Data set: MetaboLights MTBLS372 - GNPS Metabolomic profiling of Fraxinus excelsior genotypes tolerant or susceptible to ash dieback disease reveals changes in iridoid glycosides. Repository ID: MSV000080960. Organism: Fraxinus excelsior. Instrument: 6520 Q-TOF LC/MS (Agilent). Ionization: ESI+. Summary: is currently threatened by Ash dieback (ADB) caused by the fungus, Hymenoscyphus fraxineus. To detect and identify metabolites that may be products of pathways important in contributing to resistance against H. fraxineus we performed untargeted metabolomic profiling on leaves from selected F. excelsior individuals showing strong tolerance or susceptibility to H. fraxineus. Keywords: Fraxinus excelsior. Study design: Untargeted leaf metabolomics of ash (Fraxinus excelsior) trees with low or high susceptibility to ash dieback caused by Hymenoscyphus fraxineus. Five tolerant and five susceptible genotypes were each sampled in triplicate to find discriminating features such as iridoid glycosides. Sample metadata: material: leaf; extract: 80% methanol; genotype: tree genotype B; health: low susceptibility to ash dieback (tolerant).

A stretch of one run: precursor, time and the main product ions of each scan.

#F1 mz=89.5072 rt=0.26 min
peak_mz|relative abundance
40.019|3
42.009|2
42.032|3
43.016|6
43.043|4
45.031|3
47.049|2
48.054|3
49.002|86
49.064|4
49.987|3
50.990|3
55.934|4
59.051|3
60.053|4
61.034|4
62.982|4
68.993|100
69.066|5
69.991|10
72.080|3
77.037|8
81.938|32
81.983|2

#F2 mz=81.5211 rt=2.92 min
peak_mz|relative abundance
40.969|2
41.040|2
42.035|100
43.041|4
53.020|2
61.007|2

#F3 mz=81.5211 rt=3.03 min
peak_mz|relative abundance
40.972|4
41.012|3
41.038|2
42.035|100
43.019|5
43.033|3
43.052|3
53.019|6
61.010|5

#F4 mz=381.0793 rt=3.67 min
peak_mz|relative abundance
40.963|100
161.004|4
165.096|29
165.867|4
179.927|14
190.215|4
202.064|31
203.028|14
205.972|5
247.107|4
315.086|4
325.235|18
354.243|4
381.078|69

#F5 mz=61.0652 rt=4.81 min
peak_mz|relative abundance
40.494|100
41.037|9
41.494|34
41.511|17
42.011|6
42.026|6
43.053|69
43.178|5
44.014|52
49.951|5
56.195|4
56.964|12
59.352|6

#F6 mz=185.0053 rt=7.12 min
peak_mz|relative abundance
67.085|4
68.996|19
84.961|100
97.026|25
97.079|5
97.967|9
111.977|4
112.005|4
112.959|10
114.973|10
127.020|15
143.957|9
173.855|4
185.002|31

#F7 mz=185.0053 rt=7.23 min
peak_mz|relative abundance
55.018|19
55.046|7
70.015|5
81.047|17
81.066|6
84.886|6
84.959|100
124.971|6
125.063|7
126.976|21
127.015|6
133.856|8
156.961|15
181.983|7
185.006|13

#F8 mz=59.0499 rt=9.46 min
peak_mz|relative abundance
40.495|11
41.039|19
42.036|1
43.016|1
43.038|3
43.052|3
44.024|1
59.050|100

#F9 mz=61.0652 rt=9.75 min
peak_mz|relative abundance
40.493|100
40.552|6
40.600|7
40.950|3
40.983|27
41.037|3
41.330|5
43.057|55
47.508|13
50.832|3

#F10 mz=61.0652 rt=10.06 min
peak_mz|relative abundance
40.198|5
40.493|21
40.511|7
40.751|5
41.036|41
41.058|12
41.098|4
43.054|100
43.314|4
45.016|4
47.010|24
47.142|5
52.401|4
52.671|4
55.659|4

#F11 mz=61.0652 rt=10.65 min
peak_mz|relative abundance
40.495|21
40.668|11
40.983|40
41.035|20
42.490|42
42.510|7
43.054|100
43.101|9
44.012|10
48.687|19
50.007|11

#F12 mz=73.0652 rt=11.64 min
peak_mz|relative abundance
42.035|77
42.072|4
42.094|4
43.003|5
43.056|10
43.081|3
43.152|2
43.251|4
43.530|2
47.510|7
49.379|4
49.986|9
53.021|48
53.057|2
53.287|3
53.521|7
54.020|10
55.054|100
55.095|7
55.121|4
55.190|3
59.052|3
61.529|5
73.067|59

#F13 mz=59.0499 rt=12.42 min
peak_mz|relative abundance
40.494|10
40.778|2
41.038|12
42.034|7
43.054|7
43.075|1
43.280|1
44.012|2
44.049|1
59.049|100

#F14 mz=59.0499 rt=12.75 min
peak_mz|relative abundance
40.495|11
40.538|1
40.919|1
41.039|16
42.042|1
43.024|1
43.055|4
59.050|100

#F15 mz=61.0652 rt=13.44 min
peak_mz|relative abundance
40.494|100
40.996|34
41.038|20
41.133|6
41.855|5
42.030|10
42.492|17
43.058|39
43.099|8
43.422|6
43.433|5
57.774|15
57.833|6

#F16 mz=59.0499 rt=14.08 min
peak_mz|relative abundance
40.495|10
41.038|11
43.017|3
43.040|2
43.068|1
44.022|2
59.050|100

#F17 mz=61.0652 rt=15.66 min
peak_mz|relative abundance
40.495|72
40.992|26
41.011|10
41.039|61
41.099|7
41.124|23
43.055|100
44.691|6
51.716|6
54.987|20

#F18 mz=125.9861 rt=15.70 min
peak_mz|relative abundance
40.970|16
42.032|6
42.047|3
47.053|15
49.001|18
57.081|2
58.070|13
59.050|3
67.972|3
68.981|8
78.027|8
80.976|2
81.944|9
83.034|13
84.083|7
84.960|100
85.045|5
86.959|10
100.950|4
108.042|4
116.930|10

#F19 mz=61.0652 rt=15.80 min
peak_mz|relative abundance
40.492|100
40.534|8
40.709|7
40.881|8
41.039|53
41.081|5
41.223|10
42.195|4
43.054|54
47.697|7
47.713|5
49.002|65
49.060|7

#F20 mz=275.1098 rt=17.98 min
peak_mz|relative abundance
84.046|9
84.960|25
104.043|13
115.956|13
124.992|8
134.027|10
134.962|17
141.960|9
142.998|13
146.051|6
147.048|9
148.049|15
149.018|7
149.053|7
150.919|22
162.937|31
163.035|24
163.110|5
167.915|18
180.947|12
186.062|11
195.913|14
196.132|5
200.970|13
218.937|11
228.938|11
230.974|16
232.162|6
259.055|12
259.121|9
262.038|12
275.113|100

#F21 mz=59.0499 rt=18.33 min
peak_mz|relative abundance
40.499|2
40.653|1
40.987|1
41.037|13
42.040|1
42.064|1
43.017|3
43.059|3
53.014|1
53.035|1
57.036|4
59.050|100

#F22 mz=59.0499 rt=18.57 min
peak_mz|relative abundance
40.495|22
41.038|11
42.033|4
43.018|3
43.055|3
49.002|2
49.986|1
59.050|100

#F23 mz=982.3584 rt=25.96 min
peak_mz|relative abundance
163.113|1
265.159|1
369.158|1
409.116|1
427.151|1
433.149|1
504.077|1
576.204|1
577.198|1
578.235|1
579.229|1
596.226|1
609.236|1
717.264|1
740.279|1
787.266|1
788.273|6
789.269|2
790.323|1
802.305|1
803.296|1
804.294|2
805.285|1
806.811|1
819.294|7
819.551|1
820.306|16
820.505|1
820.602|1
821.304|4
821.865|1
822.462|1
823.281|1
823.364|1
942.499|1
982.354|100

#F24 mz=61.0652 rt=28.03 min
peak_mz|relative abundance
40.494|17
40.999|28
41.036|19
43.055|100
43.099|6
43.300|3
43.595|5
44.017|8
58.640|3

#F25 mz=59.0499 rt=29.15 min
peak_mz|relative abundance
41.038|14
43.019|5
43.049|2
47.980|1
48.003|1
59.050|100

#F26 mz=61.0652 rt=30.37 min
peak_mz|relative abundance
41.038|30
43.056|100
43.090|12
43.118|5
43.225|7
43.261|3
44.016|9

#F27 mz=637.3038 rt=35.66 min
peak_mz|relative abundance
57.069|4
383.218|3
393.080|3
441.257|5
469.107|3
475.280|7
489.298|13
490.294|5
525.172|11
526.174|3
533.321|11
534.326|3
547.337|20
548.339|6
581.240|23
581.359|100
581.654|2
581.716|2
582.245|9
582.359|38
582.895|2
599.418|2
621.385|9
622.389|3
637.305|6

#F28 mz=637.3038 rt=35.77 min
peak_mz|relative abundance
57.069|5
309.177|2
337.026|4
383.217|2
393.098|3
441.260|4
475.280|5
476.275|3
489.297|18
525.179|10
533.322|13
534.325|4
547.337|24
548.344|6
549.324|2
581.239|40
581.357|100
581.569|3
582.243|11
582.357|34
583.237|3
583.359|2
599.429|6
621.388|10
622.389|4
637.312|6

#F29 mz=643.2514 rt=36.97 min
peak_mz|relative abundance
57.071|1
73.025|3
121.014|1
133.085|1
157.022|1
163.037|3
164.034|1
268.144|1
331.123|1
403.313|1
438.489|1
501.334|1
576.465|1
599.364|1
612.231|1
637.097|1
643.249|100

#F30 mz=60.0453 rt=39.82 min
peak_mz|relative abundance
42.032|7
43.018|27
43.062|6
43.218|2
43.234|1
43.353|1
44.019|10
45.019|7
45.045|3
60.044|100
